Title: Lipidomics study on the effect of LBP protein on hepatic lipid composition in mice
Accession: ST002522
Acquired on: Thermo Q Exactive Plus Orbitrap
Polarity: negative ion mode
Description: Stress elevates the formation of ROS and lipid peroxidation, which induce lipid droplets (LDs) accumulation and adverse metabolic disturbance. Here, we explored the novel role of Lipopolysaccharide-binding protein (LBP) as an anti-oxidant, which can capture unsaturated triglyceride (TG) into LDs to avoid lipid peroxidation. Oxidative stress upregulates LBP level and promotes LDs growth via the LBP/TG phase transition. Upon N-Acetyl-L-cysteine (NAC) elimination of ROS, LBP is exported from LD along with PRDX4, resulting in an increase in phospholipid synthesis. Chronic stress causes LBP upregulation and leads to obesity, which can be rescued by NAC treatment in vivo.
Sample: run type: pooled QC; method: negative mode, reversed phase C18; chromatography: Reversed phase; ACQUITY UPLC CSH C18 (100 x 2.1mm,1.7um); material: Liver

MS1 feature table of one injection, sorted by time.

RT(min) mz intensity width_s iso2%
3.16 648.2180 6.1e5 15 -
3.16 690.2238 2.9e5 12 -
3.16 471.3294 2.6e5 30 -
3.16 753.2569 2.2e5 14 -
3.16 694.2202 2.2e5 15 -
3.16 684.2088 2.1e5 10 -
3.16 820.2410 2.0e5 18 -
3.16 752.1935 1.7e5 12 -
3.16 289.8835 1.7e5 15 -
3.16 634.2299 1.7e5 14 -
3.16 778.1749 1.6e5 15 -
3.16 768.2263 1.4e5 15 -
3.16 606.2514 1.2e5 15 -
3.16 325.1821 1.1e5 8 -
3.16 330.9188 1.1e5 29 -
3.16 307.1893 9.1e4 38 -
3.16 628.2364 8.9e4 14 -
3.18 882.2107 2.8e5 15 -
3.18 574.3102 2.1e5 10 -
3.18 280.9362 2.0e5 16 -
3.18 734.4569 1.4e5 11 -
3.18 740.2216 1.3e5 8 -
3.18 254.9371 1.2e5 78 -
3.18 229.1062 1.1e5 38 -
3.21 950.1998 1.1e5 7 -
3.23 243.0603 3.2e5 33 -
3.23 387.1118 3.2e5 33 -
3.23 627.3484 2.3e5 12 -
3.23 341.1064 1.9e5 34 -
3.23 267.0715 1.8e5 9 -
3.23 377.0832 1.6e5 21 -
3.23 543.3314 1.3e5 4 -
3.23 642.2965 1.0e5 7 -
3.23 608.3149 8.5e4 26 -
3.25 500.2041 2.1e5 11 -
3.25 471.2512 1.2e5 12 -
3.25 445.2360 1.0e5 9 -
3.27 667.5293 6.5e5 11 -
3.27 693.5446 3.3e5 9 -
3.27 489.1872 3.1e5 13 -
3.27 316.8851 2.4e5 73 -
3.27 412.2863 2.3e5 15 -
3.27 735.5159 1.6e5 8 -
3.27 558.1502 1.5e5 11 -
3.27 666.5326 1.5e5 9 -
3.27 413.2062 1.4e5 12 -
3.27 403.2622 1.4e5 15 -
3.27 400.8448 1.3e5 42 -
3.27 448.1635 1.2e5 8 -
3.27 719.5603 9.6e4 9 -
3.27 722.4569 8.7e4 12 -
3.27 562.1446 8.7e4 9 -
3.30 371.2178 6.1e5 12 -
3.30 707.3941 3.7e5 9 28
3.30 490.1626 3.0e5 9 -
3.30 517.1472 2.1e5 9 -
3.30 607.4699 1.9e5 11 -
3.30 544.1396 1.9e5 11 -
3.30 433.1881 1.8e5 9 -
3.30 485.1975 1.7e5 8 -
3.30 501.1750 1.6e5 11 -
3.30 417.2105 1.6e5 11 -
3.30 253.2153 1.5e5 16 -
3.30 747.4213 1.5e5 8 -
3.30 335.8887 1.4e5 113 -
3.30 631.1329 1.4e5 9 -
3.30 203.0584 1.4e5 59 -
3.30 520.8476 1.3e5 29 -
3.30 647.1050 1.2e5 9 -
3.30 579.1179 1.1e5 11 -
3.30 214.9982 1.1e5 12 -
3.30 637.1490 9.9e4 9 -
3.30 563.1443 9.6e4 9 -
3.30 457.1545 9.4e4 8 -
3.30 615.1521 9.2e4 11 -
3.30 767.1064 9.1e4 11 -
3.30 393.8910 8.8e4 14 -
3.32 304.9121 9.2e5 111 -
3.32 310.9288 8.4e5 136 -
3.32 320.8840 5.4e5 111 -
3.32 372.8990 4.0e5 119 -
3.32 462.8757 3.9e5 33 -
3.32 515.1863 3.7e5 12 -
3.32 439.1315 3.7e5 11 28
3.32 539.1693 2.7e5 11 -
3.32 494.1576 2.6e5 9 -
3.32 248.8980 2.6e5 156 -
3.32 439.2051 2.5e5 11 -
3.32 384.8723 2.1e5 54 -
3.32 463.1881 2.0e5 11 -
3.32 773.4203 1.7e5 8 -
3.32 699.1191 1.7e5 11 -
3.32 653.1218 1.4e5 9 -
3.32 715.0919 1.4e5 9 -
3.32 465.2045 1.3e5 11 -
3.32 823.4024 1.2e5 7 -
3.32 285.9065 1.1e5 33 -
3.32 752.3913 1.1e5 7 -
3.32 414.8869 1.0e5 23 -
3.32 585.1345 1.0e5 9 -
3.32 508.2093 9.1e4 9 -
3.32 447.1648 9.0e4 7 -
3.32 697.4051 8.7e4 9 -
3.32 453.1561 8.6e4 9 -
3.32 630.1320 8.6e4 12 -
3.32 462.8149 8.2e4 29 -
3.34 446.9029 7.2e5 58 -
3.34 326.9011 4.7e5 37 -
3.34 288.9344 2.7e5 38 -
3.34 692.4472 2.4e5 12 -
3.34 452.8598 1.9e5 34 -
3.34 351.2517 1.8e5 11 -
3.34 565.1690 1.6e5 12 -
3.34 395.8912 1.0e5 19 -
3.34 449.1228 9.9e4 8 -
3.34 569.1623 8.7e4 9 -
3.36 226.9641 2.1e5 44 -
3.36 772.4723 1.5e5 9 -
3.36 294.9513 1.3e5 164 -
3.36 447.1260 1.1e5 11 -
3.36 332.8577 1.0e5 112 -
3.39 226.9155 1.2e5 11 -
3.41 446.8428 1.0e5 31 -
3.43 329.2463 2.3e5 12 -
3.43 482.8737 9.6e4 63 -
3.50 507.1180 1.3e5 13 -
3.52 582.3746 8.3e5 13 7
3.52 477.3014 2.3e5 13 -
3.52 439.1886 2.0e5 12 -
3.52 554.3792 1.8e5 12 -
3.52 650.3620 1.4e5 13 -
3.52 461.1133 1.0e5 10 -
3.52 356.9200 9.1e4 155 -
3.55 463.2860 7.0e5 11 -
3.55 491.1868 3.3e5 12 -
3.55 699.4216 1.8e5 11 -
3.55 425.1605 1.4e5 11 -
3.55 336.8565 1.0e5 14 -
3.55 415.2060 9.3e4 11 -
3.55 582.8172 9.3e4 27 -
3.55 389.2063 8.5e4 11 -
3.57 464.3116 8.6e5 10 -
3.57 465.1875 2.7e5 15 -
3.57 515.1693 2.7e5 12 -
3.57 466.1635 2.4e5 11 -
3.57 534.1506 1.6e5 11 -
3.57 775.4030 1.4e5 8 -
3.57 532.2985 1.3e5 10 -
3.57 347.2180 1.2e5 12 -
3.57 415.1318 1.1e5 11 -
3.57 725.4206 9.5e4 10 -
3.57 675.1197 8.7e4 8 -
3.62 313.2727 8.8e5 10 -
3.62 541.1688 1.3e5 17 -
3.62 402.2988 1.1e5 10 -
3.62 381.2600 1.0e5 10 -
3.71 562.3095 1.2e5 12 -
3.73 494.3222 7.0e5 22 -
3.73 466.3274 3.4e5 12 -
3.75 561.3548 1.3e5 10 -
3.78 643.2615 2.1e5 10 -
3.78 551.3259 1.3e5 11 37
3.82 722.4576 4.8e5 17 10
3.85 329.2465 2.8e5 10 -
3.92 669.2772 3.2e5 10 -
3.94 587.3707 2.1e5 11 -
3.94 577.3419 2.1e5 11 -
3.94 604.3605 9.6e4 11 -
3.94 541.3649 9.5e4 11 -
4.01 305.2465 1.3e5 12 -
4.15 611.2315 1.5e5 12 -
4.17 731.2329 2.1e5 14 -
4.17 585.2510 1.7e5 11 -
4.17 737.2499 1.6e5 12 -
4.19 601.2760 7.8e5 14 9
4.19 550.2789 7.0e5 12 -
4.19 669.2628 4.1e5 11 -
4.19 595.2591 3.7e5 11 -
4.19 663.2461 3.3e5 11 -
4.19 799.2201 1.7e5 10 -
4.19 679.2180 1.7e5 11 -
4.19 747.2057 1.5e5 11 -
4.19 563.2677 1.4e5 12 -
4.19 953.5921 1.3e5 10 -
4.19 647.2686 9.7e4 8 -
4.19 549.2622 9.4e4 12 -
4.19 653.2386 9.0e4 15 -
4.19 805.2369 8.1e4 12 -
4.22 523.2594 2.2e5 12 38
4.22 815.1927 1.2e5 12 -
4.24 498.8465 8.9e4 159 -
4.24 732.3637 8.3e4 11 -
4.26 664.3769 1.7e5 12 -
4.26 403.2613 1.1e5 12 -
4.28 493.2388 1.3e5 28 -
4.42 305.2464 9.9e4 21 -
4.51 353.2674 9.5e4 15 -
4.54 331.2618 1.4e5 12 -
4.56 208.0631 9.2e4 12 -
4.56 638.8299 8.2e4 65 -
